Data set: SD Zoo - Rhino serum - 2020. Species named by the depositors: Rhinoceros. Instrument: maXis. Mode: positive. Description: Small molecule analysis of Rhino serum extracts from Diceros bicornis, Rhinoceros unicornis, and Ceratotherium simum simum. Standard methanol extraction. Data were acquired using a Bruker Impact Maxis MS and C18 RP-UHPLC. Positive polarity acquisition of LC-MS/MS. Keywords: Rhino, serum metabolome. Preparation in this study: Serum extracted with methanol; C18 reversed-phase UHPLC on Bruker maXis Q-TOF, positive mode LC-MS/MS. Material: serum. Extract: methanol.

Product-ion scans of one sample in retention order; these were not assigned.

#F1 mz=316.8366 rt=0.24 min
196.878, 1.000; 180.904, 0.374; 212.851, 0.310; 227.139, 0.256; 198.874, 0.185; 169.097, 0.128; 300.136, 0.127; 142.087, 0.100;
136.076, 0.096; 128.078, 0.089; 201.163, 0.085; 221.090, 0.078; 154.942, 0.075; 172.953, 0.075; 110.073, 0.073; 315.157, 0.073;
98.060, 0.069; 254.126, 0.069; 111.057, 0.069; 95.061, 0.068; 150.082, 0.065; 199.108, 0.063; 202.103, 0.057; 216.846, 0.057;
153.066, 0.056; 181.098, 0.055; 214.849, 0.054; 159.086, 0.054; 180.106, 0.053; 218.927, 0.052; 253.124, 0.052; 272.119, 0.052;
302.157, 0.052; 167.078, 0.051; 202.888, 0.051; 315.121, 0.051

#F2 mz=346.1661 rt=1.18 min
285.136, 1.000; 346.163, 0.729; 246.111, 0.210; 284.130, 0.186; 185.086, 0.158; 286.138, 0.135; 184.078, 0.088; 256.133, 0.057;
168.076, 0.050; 257.070, 0.050; 183.071, 0.049; 227.100, 0.049; 328.111, 0.049; 251.081, 0.047; 179.093, 0.046; 153.062, 0.046;
207.034, 0.046; 344.154, 0.046

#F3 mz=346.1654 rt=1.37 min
285.136, 1.000; 346.165, 0.684; 284.129, 0.447; 286.138, 0.209; 186.093, 0.191; 246.115, 0.165; 185.083, 0.137; 184.074, 0.074;
168.080, 0.055; 83.052, 0.051; 198.096, 0.033; 256.136, 0.033; 187.097, 0.032; 211.083, 0.032; 202.043, 0.027; 156.085, 0.026;
266.134, 0.024; 247.074, 0.024; 82.066, 0.023; 179.034, 0.022; 105.036, 0.022; 166.066, 0.022; 204.105, 0.021; 247.119, 0.021;
294.176, 0.021; 149.011, 0.021; 178.045, 0.021; 310.067, 0.021

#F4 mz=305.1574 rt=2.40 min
305.159, 1.000; 244.153, 0.120; 123.081, 0.091; 208.132, 0.062; 103.055, 0.061; 271.115, 0.061; 137.063, 0.056; 303.137, 0.056;
289.115, 0.055; 101.061, 0.053; 168.079, 0.053; 228.087, 0.052; 144.082, 0.051; 161.109, 0.050; 235.110, 0.050; 148.079, 0.047;
190.092, 0.046; 161.073, 0.045; 160.048, 0.045; 259.111, 0.044; 258.108, 0.044; 136.058, 0.042; 209.141, 0.041; 113.059, 0.041;
108.085, 0.040; 227.075, 0.040; 189.073, 0.039; 147.044, 0.039; 167.103, 0.039; 242.124, 0.038; 86.061, 0.038; 109.065, 0.038;
152.066, 0.037; 198.066, 0.037; 215.100, 0.037

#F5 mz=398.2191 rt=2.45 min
398.218, 1.000; 354.200, 0.159; 337.191, 0.121; 223.120, 0.111; 396.208, 0.092; 224.136, 0.074; 299.171, 0.073; 156.077, 0.067;
110.071, 0.066; 225.074, 0.058; 220.134, 0.054; 306.169, 0.049; 352.221, 0.049; 115.964, 0.048; 237.135, 0.048; 253.164, 0.048;
236.126, 0.047; 310.122, 0.047; 194.077, 0.046; 268.089, 0.046; 164.072, 0.045; 279.104, 0.045; 222.109, 0.044; 300.116, 0.043;
307.197, 0.043; 180.102, 0.042; 257.054, 0.042; 274.114, 0.041

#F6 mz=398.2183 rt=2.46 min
398.218, 1.000; 223.120, 0.236; 110.072, 0.200; 354.205, 0.197; 337.186, 0.158; 298.165, 0.134; 306.173, 0.130; 338.196, 0.122;
136.076, 0.090; 238.142, 0.076; 133.974, 0.064; 205.100, 0.063; 115.961, 0.062; 156.074, 0.059; 164.071, 0.059; 130.061, 0.057;
269.123, 0.057; 353.137, 0.054; 224.121, 0.052; 287.102, 0.051; 175.062, 0.048; 95.054, 0.047; 337.142, 0.046; 245.052, 0.044

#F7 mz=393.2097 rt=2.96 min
393.208, 1.000; 391.190, 0.046; 138.059, 0.035; 243.090, 0.034; 192.102, 0.032; 84.084, 0.032; 136.062, 0.032; 140.069, 0.030;
120.081, 0.030; 268.192, 0.029; 110.074, 0.027; 164.109, 0.027; 164.072, 0.027; 261.124, 0.027; 375.193, 0.026; 190.090, 0.025;
224.088, 0.024; 145.057, 0.023; 196.122, 0.023; 332.204, 0.022; 128.075, 0.022; 225.095, 0.022; 238.073, 0.022; 206.080, 0.021;
376.241, 0.021; 126.093, 0.021; 181.063, 0.021; 236.127, 0.020; 255.073, 0.020; 142.088, 0.020; 149.023, 0.020; 147.044, 0.019;
166.090, 0.019; 152.069, 0.019; 258.111, 0.019; 349.201, 0.019

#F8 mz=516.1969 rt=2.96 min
313.119, 1.000; 314.120, 0.226; 514.282, 0.168; 148.076, 0.153; 301.119, 0.138; 315.134, 0.135; 339.099, 0.134; 168.066, 0.118;
146.061, 0.103; 267.115, 0.077; 154.051, 0.067; 295.110, 0.065; 302.121, 0.064; 130.087, 0.061; 149.076, 0.056; 299.107, 0.051;
319.134, 0.050; 110.071, 0.050; 327.107, 0.048; 239.088, 0.047; 156.078, 0.046; 454.198, 0.045; 340.097, 0.044; 496.257, 0.043;
285.130, 0.042; 170.084, 0.042; 311.099, 0.041; 124.077, 0.039; 297.108, 0.039; 516.195, 0.038; 341.112, 0.037; 301.074, 0.034;
287.133, 0.033; 298.117, 0.033; 311.136, 0.031; 296.109, 0.030

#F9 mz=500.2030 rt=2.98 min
148.076, 1.000; 140.071, 0.585; 287.137, 0.532; 168.067, 0.517; 146.060, 0.464; 315.136, 0.299; 156.079, 0.176; 147.068, 0.154;
313.117, 0.151; 341.114, 0.141; 456.213, 0.132; 149.080, 0.099; 498.275, 0.098; 122.060, 0.098; 110.072, 0.095; 297.124, 0.088;
174.056, 0.086; 316.139, 0.076; 314.122, 0.069; 298.125, 0.066; 498.234, 0.065; 438.207, 0.064; 288.138, 0.058; 169.070, 0.058;
457.212, 0.053; 94.067, 0.052; 239.087, 0.047; 95.061, 0.046; 267.108, 0.044; 482.206, 0.043; 295.111, 0.043; 454.296, 0.041;
157.081, 0.040; 285.122, 0.040; 170.081, 0.039; 439.220, 0.037

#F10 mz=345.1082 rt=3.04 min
190.051, 1.000; 172.040, 0.243; 191.053, 0.133; 154.050, 0.125; 281.086, 0.104; 263.070, 0.101; 108.045, 0.081; 148.075, 0.080;
144.045, 0.077; 146.062, 0.076; 178.051, 0.076; 253.087, 0.075; 239.074, 0.055; 308.226, 0.053; 326.235, 0.050; 122.061, 0.048;
160.039, 0.048; 162.054, 0.047; 235.075, 0.043; 147.067, 0.042; 161.059, 0.038; 219.081, 0.036; 130.089, 0.035; 192.065, 0.033;
138.092, 0.031; 327.099, 0.031; 265.096, 0.030; 207.083, 0.029; 211.075, 0.029; 269.079, 0.028; 168.061, 0.027; 282.081, 0.027;
184.132, 0.026; 173.040, 0.025; 136.065, 0.025; 280.190, 0.024

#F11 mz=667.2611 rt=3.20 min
321.145, 1.000; 301.120, 0.652; 182.082, 0.412; 303.135, 0.371; 142.087, 0.311; 148.075, 0.245; 164.072, 0.229; 319.130, 0.150;
322.147, 0.144; 329.150, 0.132; 302.125, 0.117; 261.124, 0.097; 304.142, 0.086; 327.098, 0.072; 124.077, 0.070; 323.156, 0.068;
313.119, 0.064; 154.050, 0.064; 468.211, 0.062; 190.050, 0.061; 140.072, 0.057; 305.145, 0.056; 146.061, 0.051; 183.084, 0.050;
605.267, 0.048; 136.075, 0.044; 285.125, 0.042; 147.068, 0.041; 450.205, 0.038; 311.141, 0.037; 330.153, 0.036; 154.085, 0.035;
623.273, 0.035; 155.055, 0.032; 174.056, 0.032; 315.132, 0.031

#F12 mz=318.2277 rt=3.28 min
300.218, 1.000; 318.226, 0.884; 101.060, 0.382; 182.156, 0.345; 100.078, 0.295; 144.104, 0.270; 105.072, 0.248; 264.197, 0.238;
126.092, 0.224; 136.075, 0.212; 119.087, 0.196; 301.219, 0.196; 84.082, 0.176; 110.071, 0.160; 274.158, 0.158; 200.163, 0.155;
145.103, 0.145; 147.116, 0.144; 112.076, 0.132; 121.103, 0.129; 81.072, 0.128; 165.127, 0.126; 130.087, 0.117; 107.085, 0.113;
107.050, 0.112; 302.176, 0.112; 173.102, 0.107; 253.086, 0.105; 146.094, 0.104; 98.099, 0.098; 241.101, 0.091; 83.050, 0.090;
220.136, 0.089; 95.088, 0.087; 131.088, 0.086; 149.065, 0.085

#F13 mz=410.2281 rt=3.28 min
110.072, 1.000; 156.077, 0.917; 410.229, 0.414; 157.080, 0.164; 321.037, 0.126; 408.245, 0.092; 136.063, 0.086; 364.221, 0.073;
95.062, 0.066; 365.202, 0.066; 392.114, 0.065; 195.118, 0.056; 133.067, 0.052; 145.104, 0.051; 193.097, 0.051; 84.083, 0.048;
393.234, 0.048; 192.111, 0.047; 137.097, 0.047; 366.229, 0.047; 350.071, 0.045; 132.078, 0.044; 349.201, 0.044; 331.170, 0.043;
182.085, 0.042; 107.086, 0.041; 391.217, 0.041; 148.080, 0.041; 178.088, 0.041; 131.087, 0.040; 151.081, 0.040; 146.066, 0.040;
161.063, 0.040; 220.103, 0.040; 86.063, 0.040; 249.083, 0.040

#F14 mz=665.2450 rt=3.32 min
321.145, 1.000; 303.136, 0.488; 322.148, 0.182; 261.126, 0.077; 466.192, 0.067; 304.138, 0.061; 301.120, 0.055; 319.132, 0.055;
156.079, 0.044; 327.137, 0.043; 468.218, 0.037; 130.087, 0.034; 243.115, 0.033; 482.199, 0.031; 662.352, 0.028; 327.098, 0.027;
317.124, 0.026; 207.134, 0.025; 245.108, 0.025; 285.121, 0.024; 219.105, 0.024; 326.131, 0.023; 165.092, 0.023; 385.151, 0.023;
663.303, 0.023; 241.106, 0.022; 297.122, 0.022; 394.157, 0.022; 662.297, 0.022; 202.090, 0.021; 379.140, 0.021; 460.174, 0.021;
340.150, 0.021; 448.153, 0.021; 305.100, 0.020; 154.052, 0.020

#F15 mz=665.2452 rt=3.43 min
321.145, 1.000; 303.135, 0.485; 322.148, 0.209; 304.138, 0.109; 261.125, 0.070; 319.129, 0.053; 320.136, 0.040; 301.119, 0.025;
190.050, 0.024; 603.245, 0.024

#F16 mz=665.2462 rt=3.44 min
321.145, 1.000; 303.135, 0.555; 322.148, 0.171; 261.125, 0.116; 304.137, 0.104; 319.130, 0.076; 603.243, 0.031; 323.152, 0.030;
320.131, 0.026; 301.119, 0.025; 449.194, 0.022; 190.050, 0.021; 302.125, 0.020; 285.123, 0.020

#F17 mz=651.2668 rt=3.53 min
466.198, 1.000; 182.082, 0.847; 164.070, 0.589; 311.141, 0.532; 301.118, 0.410; 305.152, 0.403; 467.200, 0.382; 337.118, 0.270;
633.253, 0.270; 478.199, 0.262; 339.136, 0.205; 312.147, 0.200; 526.202, 0.200; 307.164, 0.199; 607.277, 0.188; 166.089, 0.178;
634.263, 0.164; 492.172, 0.156; 303.137, 0.149; 148.077, 0.143; 479.204, 0.142; 450.207, 0.141; 302.120, 0.138; 313.155, 0.137;
338.128, 0.131; 281.084, 0.125; 357.148, 0.124; 183.085, 0.124; 140.072, 0.121; 347.119, 0.119; 468.215, 0.117; 648.290, 0.110;
311.093, 0.110; 287.135, 0.108; 133.084, 0.104; 493.181, 0.103

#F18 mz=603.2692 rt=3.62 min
415.164, 1.000; 263.082, 0.645; 245.071, 0.407; 416.168, 0.224; 227.060, 0.220; 264.083, 0.077; 417.166, 0.063; 419.160, 0.062;
433.176, 0.054; 246.072, 0.045; 281.092, 0.045

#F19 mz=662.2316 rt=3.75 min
295.097, 1.000; 267.102, 0.223; 296.101, 0.183; 313.108, 0.103; 268.107, 0.042; 249.092, 0.031; 253.086, 0.028; 285.113, 0.026;
297.104, 0.023; 277.087, 0.021; 314.111, 0.020

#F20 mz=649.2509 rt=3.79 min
305.150, 1.000; 301.119, 0.413; 450.203, 0.333; 451.210, 0.228; 148.077, 0.209; 306.153, 0.195; 605.259, 0.156; 154.050, 0.130;
408.192, 0.103; 477.190, 0.090; 287.140, 0.087; 452.215, 0.080; 302.122, 0.079; 631.239, 0.077; 476.182, 0.074; 606.261, 0.062;
303.133, 0.058; 409.199, 0.037; 304.142, 0.033; 478.194, 0.033; 436.188, 0.030; 432.192, 0.029; 110.060, 0.029; 418.175, 0.028;
632.238, 0.028; 257.128, 0.025; 410.207, 0.021; 607.269, 0.021; 307.156, 0.021; 149.080, 0.020

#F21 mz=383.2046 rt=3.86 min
383.204, 1.000; 381.191, 0.101; 266.175, 0.079; 145.103, 0.059; 325.070, 0.055; 365.209, 0.054; 381.242, 0.052; 221.091, 0.044;
133.101, 0.043; 175.111, 0.042; 366.177, 0.042; 105.072, 0.036; 151.075, 0.036; 364.217, 0.035; 109.064, 0.035; 137.060, 0.034;
133.062, 0.034; 347.196, 0.034; 107.086, 0.034; 101.061, 0.034; 213.102, 0.033; 146.059, 0.033; 365.282, 0.033; 264.122, 0.032;
163.111, 0.032; 285.189, 0.032; 156.107, 0.031; 100.076, 0.031; 123.079, 0.031; 232.129, 0.031; 365.166, 0.031; 236.173, 0.029;
109.101, 0.029; 363.233, 0.029; 135.082, 0.029; 366.226, 0.028

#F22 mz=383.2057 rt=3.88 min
383.203, 1.000; 381.190, 0.156; 364.215, 0.116; 381.238, 0.100; 147.042, 0.079; 365.245, 0.075; 143.089, 0.067; 123.083, 0.066;
237.143, 0.065; 109.064, 0.064; 123.045, 0.062; 95.087, 0.061; 152.143, 0.059; 135.044, 0.058; 367.154, 0.057; 149.098, 0.056;
107.050, 0.055; 148.077, 0.054; 199.066, 0.054; 107.086, 0.051; 239.074, 0.051; 197.098, 0.051; 326.180, 0.051; 83.050, 0.049;
95.051, 0.049; 146.061, 0.049; 365.200, 0.048; 276.157, 0.047; 167.111, 0.047; 133.103, 0.046; 178.088, 0.046; 264.162, 0.046;
225.077, 0.045; 91.056, 0.044; 175.084, 0.044; 208.134, 0.044

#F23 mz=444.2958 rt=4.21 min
160.097, 1.000; 136.062, 0.701; 142.086, 0.300; 218.141, 0.122; 372.240, 0.122; 444.293, 0.107; 161.100, 0.103; 101.060, 0.071;
159.116, 0.067; 195.137, 0.058; 442.323, 0.055; 442.278, 0.054; 258.169, 0.052; 170.119, 0.047; 112.075, 0.043; 161.135, 0.042;
119.088, 0.040; 260.187, 0.038; 130.085, 0.037; 291.196, 0.037; 131.087, 0.036; 114.093, 0.035; 426.288, 0.034; 441.293, 0.033;
147.117, 0.032; 424.275, 0.031; 144.105, 0.030; 183.119, 0.030; 121.103, 0.029; 200.127, 0.029; 332.210, 0.029; 137.064, 0.029;
173.131, 0.029; 143.088, 0.028; 425.305, 0.028; 354.224, 0.026

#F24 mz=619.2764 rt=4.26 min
305.150, 1.000; 540.006, 0.877; 477.990, 0.320; 558.016, 0.273; 148.076, 0.228; 271.144, 0.218; 393.973, 0.203; 306.154, 0.197;
455.988, 0.190; 475.994, 0.183; 124.076, 0.143; 450.203, 0.140; 451.209, 0.135; 415.974, 0.125; 413.977, 0.121; 331.953, 0.105;
457.983, 0.072; 575.287, 0.069; 351.960, 0.067; 289.942, 0.065; 541.007, 0.062; 287.140, 0.056; 477.190, 0.055; 408.191, 0.042;
269.937, 0.042; 452.215, 0.042; 476.186, 0.041; 272.148, 0.040; 291.939, 0.038; 125.992, 0.038; 353.955, 0.037; 395.966, 0.035;
333.951, 0.035; 290.928, 0.034; 287.949, 0.034; 311.951, 0.033

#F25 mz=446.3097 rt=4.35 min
136.062, 1.000; 160.098, 0.855; 142.088, 0.289; 332.207, 0.146; 444.344, 0.125; 137.064, 0.090; 161.101, 0.085; 101.061, 0.067;
260.187, 0.054; 137.048, 0.053; 109.102, 0.048; 143.089, 0.048; 159.117, 0.042; 333.209, 0.034; 133.102, 0.034; 428.271, 0.034;
444.261, 0.034; 291.197, 0.033; 314.197, 0.033; 156.077, 0.031; 185.134, 0.031; 130.087, 0.030; 293.206, 0.030; 121.100, 0.030;
147.117, 0.030; 278.173, 0.029; 149.098, 0.029; 119.084, 0.026; 213.167, 0.026; 105.069, 0.024; 175.109, 0.024; 110.069, 0.022;
138.054, 0.022; 162.101, 0.022; 173.132, 0.022; 426.253, 0.021

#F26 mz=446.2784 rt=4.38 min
136.063, 1.000; 446.279, 0.486; 160.097, 0.382; 444.348, 0.181; 142.087, 0.120; 145.102, 0.065; 407.290, 0.060; 137.061, 0.058;
161.100, 0.053; 173.133, 0.051; 107.086, 0.049; 101.060, 0.049; 260.188, 0.047; 95.085, 0.044; 444.259, 0.043; 415.154, 0.043;
332.207, 0.042; 171.115, 0.038; 175.077, 0.038; 143.086, 0.037; 161.134, 0.037; 314.194, 0.036; 147.114, 0.036; 157.103, 0.035;
119.087, 0.034; 203.144, 0.033; 121.101, 0.032; 93.070, 0.031; 425.303, 0.031; 135.117, 0.030; 137.096, 0.029; 133.101, 0.029;
185.097, 0.028; 187.111, 0.026; 430.283, 0.025; 187.150, 0.025

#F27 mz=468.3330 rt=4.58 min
158.118, 1.000; 301.155, 0.448; 159.120, 0.143; 466.298, 0.053; 465.297, 0.052; 302.156, 0.051; 466.243, 0.039; 451.271, 0.033;
119.087, 0.033; 251.180, 0.032; 145.104, 0.031; 173.135, 0.031; 199.147, 0.028; 133.104, 0.028; 105.070, 0.027; 223.094, 0.027;
273.160, 0.027; 107.085, 0.026; 187.150, 0.026; 219.142, 0.025; 465.259, 0.024; 143.084, 0.024; 131.086, 0.024; 160.123, 0.022;
182.112, 0.022; 183.122, 0.021; 137.057, 0.021; 189.091, 0.021; 219.104, 0.021; 319.243, 0.021; 151.076, 0.020; 161.134, 0.020

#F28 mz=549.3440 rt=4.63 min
300.183, 1.000; 299.176, 0.469; 549.344, 0.303; 425.267, 0.211; 301.187, 0.192; 424.261, 0.128; 426.272, 0.051; 302.194, 0.022

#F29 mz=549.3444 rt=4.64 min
300.184, 1.000; 299.175, 0.473; 549.344, 0.332; 425.266, 0.207; 301.187, 0.196; 424.261, 0.109; 426.272, 0.065; 302.192, 0.028;
547.354, 0.026; 547.328, 0.024

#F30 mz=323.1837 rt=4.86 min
323.184, 1.000; 105.070, 0.131; 119.086, 0.110; 304.224, 0.110; 321.257, 0.108; 133.101, 0.079; 321.174, 0.069; 95.088, 0.069;
147.116, 0.069; 161.134, 0.069; 223.092, 0.055; 290.218, 0.055; 157.099, 0.055; 131.090, 0.054; 159.079, 0.053; 109.103, 0.051;
149.097, 0.049; 305.236, 0.048; 111.044, 0.047; 107.085, 0.046; 159.116, 0.044; 303.245, 0.044; 120.082, 0.041; 225.164, 0.040;
83.086, 0.038; 121.066, 0.038; 109.069, 0.038; 291.213, 0.038; 229.159, 0.037; 245.071, 0.037; 133.068, 0.037; 135.080, 0.037;
185.132, 0.035; 285.088, 0.035; 192.136, 0.034; 202.164, 0.034
